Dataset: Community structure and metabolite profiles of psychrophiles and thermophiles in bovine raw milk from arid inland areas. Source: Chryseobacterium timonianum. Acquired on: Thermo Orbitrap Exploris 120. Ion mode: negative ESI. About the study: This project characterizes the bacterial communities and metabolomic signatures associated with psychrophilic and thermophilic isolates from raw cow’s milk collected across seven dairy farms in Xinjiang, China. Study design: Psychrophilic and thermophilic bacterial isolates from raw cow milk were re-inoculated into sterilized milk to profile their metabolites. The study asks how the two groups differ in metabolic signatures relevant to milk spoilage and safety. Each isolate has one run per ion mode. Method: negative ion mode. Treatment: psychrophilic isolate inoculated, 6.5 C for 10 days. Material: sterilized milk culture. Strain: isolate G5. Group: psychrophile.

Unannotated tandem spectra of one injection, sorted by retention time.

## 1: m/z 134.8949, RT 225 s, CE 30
{"ms2": [[134.8950, 999], [92.0252, 11], [118.8761, 7]]}

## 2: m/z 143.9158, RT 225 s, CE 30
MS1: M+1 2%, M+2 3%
{"ms2": [[99.9260, 999], [143.9159, 298], [100.9259, 21]]}

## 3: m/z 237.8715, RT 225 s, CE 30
{"ms2": [[237.8716, 999], [53.3176, 348], [56.9658, 306], [192.2861, 296], [77.5319, 284], [74.5021, 276]]}

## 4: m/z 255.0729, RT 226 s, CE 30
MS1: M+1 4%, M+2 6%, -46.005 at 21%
{"ms2": [[237.8703, 999], [167.9899, 564], [89.8859, 559], [69.9713, 496]]}

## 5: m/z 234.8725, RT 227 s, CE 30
{"ms2": [[234.8722, 999], [72.6995, 387], [70.7442, 381], [64.3496, 339], [88.4147, 333], [176.7583, 320]]}

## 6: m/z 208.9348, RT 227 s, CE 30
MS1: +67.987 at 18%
{"ms2": [[46.9385, 999], [121.2617, 886], [145.1786, 823], [135.5952, 796], [77.4313, 764], [62.2613, 692]]}

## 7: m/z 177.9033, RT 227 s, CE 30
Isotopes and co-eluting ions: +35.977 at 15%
{"ms2": [[177.9039, 999], [47.7029, 360], [43.8673, 344], [140.1574, 330], [57.7816, 320]]}

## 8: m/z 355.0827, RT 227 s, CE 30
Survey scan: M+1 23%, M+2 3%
{"ms2": [[355.0827, 999], [337.0712, 707], [67.5256, 100]]}

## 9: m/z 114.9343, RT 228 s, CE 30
{"ms2": [[114.9343, 999], [88.3826, 89], [51.4159, 79], [95.4616, 79], [54.8100, 76], [56.5500, 75], [40.0513, 71]]}

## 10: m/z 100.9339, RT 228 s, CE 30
{"ms2": [[100.9338, 999], [73.0297, 751], [57.0348, 183], [59.0140, 172]]}

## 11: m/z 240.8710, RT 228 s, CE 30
{"ms2": [[240.8718, 999], [60.8972, 241], [166.1431, 219]]}

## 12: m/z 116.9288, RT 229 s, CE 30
{"ms2": [[116.9288, 999], [99.9260, 23], [73.0297, 16]]}

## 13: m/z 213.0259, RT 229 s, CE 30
{"ms2": [[121.9678, 999], [201.1801, 965]]}

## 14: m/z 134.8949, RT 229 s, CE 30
{"ms2": [[134.8949, 999], [92.0256, 12], [69.9978, 8]]}

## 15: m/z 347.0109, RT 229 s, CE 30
{"ms2": [[76.3950, 999], [222.4031, 962], [113.5456, 917]]}

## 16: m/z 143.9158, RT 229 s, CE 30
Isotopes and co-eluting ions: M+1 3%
{"ms2": [[99.9260, 999], [143.9158, 286], [100.9266, 29]]}

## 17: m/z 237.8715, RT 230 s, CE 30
{"ms2": [[237.8722, 999], [50.8912, 370], [110.2235, 365], [157.9739, 348], [161.4358, 327], [210.0042, 325], [199.6615, 280], [74.7653, 279]]}

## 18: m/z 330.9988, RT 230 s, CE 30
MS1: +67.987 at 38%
{"ms2": [[325.3772, 999], [113.8330, 987], [203.4399, 969], [66.6391, 920], [64.1116, 901], [58.8995, 894]]}

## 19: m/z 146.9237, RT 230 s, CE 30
{"ms2": [[102.9340, 999], [118.9661, 811], [44.9983, 513], [110.0650, 400]]}

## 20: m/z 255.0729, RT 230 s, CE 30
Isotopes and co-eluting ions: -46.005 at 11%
{"ms2": [[237.8710, 999], [98.0254, 400], [140.9473, 315], [120.9606, 296], [148.9538, 291], [56.0047, 288]]}

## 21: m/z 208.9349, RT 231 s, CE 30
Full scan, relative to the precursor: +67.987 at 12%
{"ms2": [[200.9173, 999], [83.7187, 966], [168.4998, 906], [86.8393, 899], [127.5086, 898], [79.3109, 896], [162.3190, 878]]}

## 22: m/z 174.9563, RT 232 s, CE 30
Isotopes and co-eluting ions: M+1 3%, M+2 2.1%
{"ms2": [[146.9615, 999], [44.9983, 209], [174.9565, 85], [118.9667, 67], [130.0592, 60], [112.0488, 53], [85.0299, 24], [156.9446, 22], [86.0331, 20]]}

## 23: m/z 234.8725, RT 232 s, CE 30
{"ms2": [[234.8736, 999], [108.0245, 445], [82.8694, 381], [72.0241, 346]]}

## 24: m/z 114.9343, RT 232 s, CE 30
{"ms2": [[114.9344, 999], [44.3481, 69], [47.1689, 68], [43.3368, 66], [44.1133, 66]]}

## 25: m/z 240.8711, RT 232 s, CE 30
{"ms2": [[240.8717, 999], [146.7466, 240], [181.9690, 237], [51.3581, 233], [55.3318, 230], [138.7753, 195], [58.6103, 186]]}

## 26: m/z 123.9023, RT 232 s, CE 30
{"ms2": [[123.9024, 999], [94.0302, 222]]}

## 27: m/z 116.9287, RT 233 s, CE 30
{"ms2": [[116.9288, 999], [99.9260, 21], [73.0297, 14]]}

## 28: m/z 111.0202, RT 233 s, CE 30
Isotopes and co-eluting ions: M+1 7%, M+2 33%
{"ms2": [[111.0203, 999], [41.9987, 303]]}

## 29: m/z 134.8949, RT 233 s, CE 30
{"ms2": [[134.8950, 999], [92.0255, 8], [120.0091, 6], [73.0558, 6]]}

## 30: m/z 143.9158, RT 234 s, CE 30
{"ms2": [[99.9260, 999], [143.9159, 281], [100.9261, 21]]}
